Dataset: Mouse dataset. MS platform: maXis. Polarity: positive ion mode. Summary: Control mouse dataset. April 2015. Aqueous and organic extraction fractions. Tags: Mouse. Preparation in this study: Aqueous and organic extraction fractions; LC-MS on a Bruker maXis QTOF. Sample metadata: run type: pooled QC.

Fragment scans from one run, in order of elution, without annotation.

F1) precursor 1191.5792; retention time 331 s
127.0368; 51 / 173.1248; 23 / 187.0574; 32 / 201.1627; 25 / 226.1132; 21 / 229.0700; 40 / 229.1493; 22 / 244.0912; 28 / 247.0813; 100 / 1126.7104; 21

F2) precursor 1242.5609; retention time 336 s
129.0997; 16 / 132.1010; 16 / 229.1547; 100 / 274.0988; 29 / 337.2490; 20 / 392.2205; 24 / 402.2042; 17 / 462.2594; 27 / 1163.5083; 18 / 1177.0675; 22

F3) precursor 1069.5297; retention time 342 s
462.2645; 93 / 463.2678; 50 / 500.2115; 100 / 518.2180; 44 / 538.2780; 61 / 554.2424; 75 / 961.4730; 44 / 1015.5031; 40 / 1033.5145; 46 / 1051.5204; 74

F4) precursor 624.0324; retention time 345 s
393.9704; 2 / 455.9864; 2 / 475.9927; 2 / 477.9893; 5 / 540.0049; 11 / 558.0156; 3 / 622.0284; 100 / 624.0302; 3

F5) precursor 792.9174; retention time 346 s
337.2506; 30 / 338.2543; 12 / 462.2647; 100 / 463.2712; 26 / 480.2760; 24 / 500.2110; 33 / 518.2245; 19 / 536.2339; 14 / 538.2803; 33 / 554.2454; 13

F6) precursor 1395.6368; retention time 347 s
127.0387; 16 / 163.0607; 12 / 169.0490; 23 / 187.0597; 14 / 229.0690; 36 / 289.0913; 100 / 290.0941; 17 / 439.3543; 15 / 457.3640; 13 / 462.2663; 12

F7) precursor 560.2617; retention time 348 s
337.2494; 17 / 506.2320; 21 / 507.2307; 13 / 524.2436; 19 / 525.2463; 12 / 554.2441; 29 / 555.2527; 11 / 557.2429; 13 / 558.2410; 19 / 560.2604; 100

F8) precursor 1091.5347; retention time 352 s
126.0204; 29 / 421.3450; 59 / 439.3501; 92 / 462.2604; 100 / 539.2814; 40 / 554.2456; 45 / 555.2445; 42 / 560.2615; 64 / 561.2565; 36 / 562.2507; 31

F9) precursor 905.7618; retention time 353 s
129.1021; 53 / 185.0945; 44 / 228.1325; 100 / 229.1363; 51 / 299.1736; 47 / 462.2604; 47 / 554.2452; 64 / 555.2488; 46 / 756.4298; 58 / 757.4385; 57

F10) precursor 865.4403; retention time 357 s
110.0697; 41 / 129.1028; 40 / 130.0682; 29 / 171.1131; 31 / 256.1296; 45 / 280.1644; 38 / 295.1354; 44 / 436.2195; 100 / 535.2865; 75 / 554.2465; 34

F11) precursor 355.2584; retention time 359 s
99.0471; 67 / 143.0882; 89 / 159.1166; 85 / 185.1296; 95 / 202.2171; 75 / 204.1408; 83 / 213.1657; 84 / 232.9345; 67 / 247.1728; 71 / 282.1471; 100

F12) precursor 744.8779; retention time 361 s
110.0705; 34 / 120.0822; 33 / 130.0484; 67 / 147.0767; 100 / 185.1654; 41 / 229.1011; 33 / 260.1586; 84 / 335.0536; 32 / 488.2500; 50 / 741.3532; 39
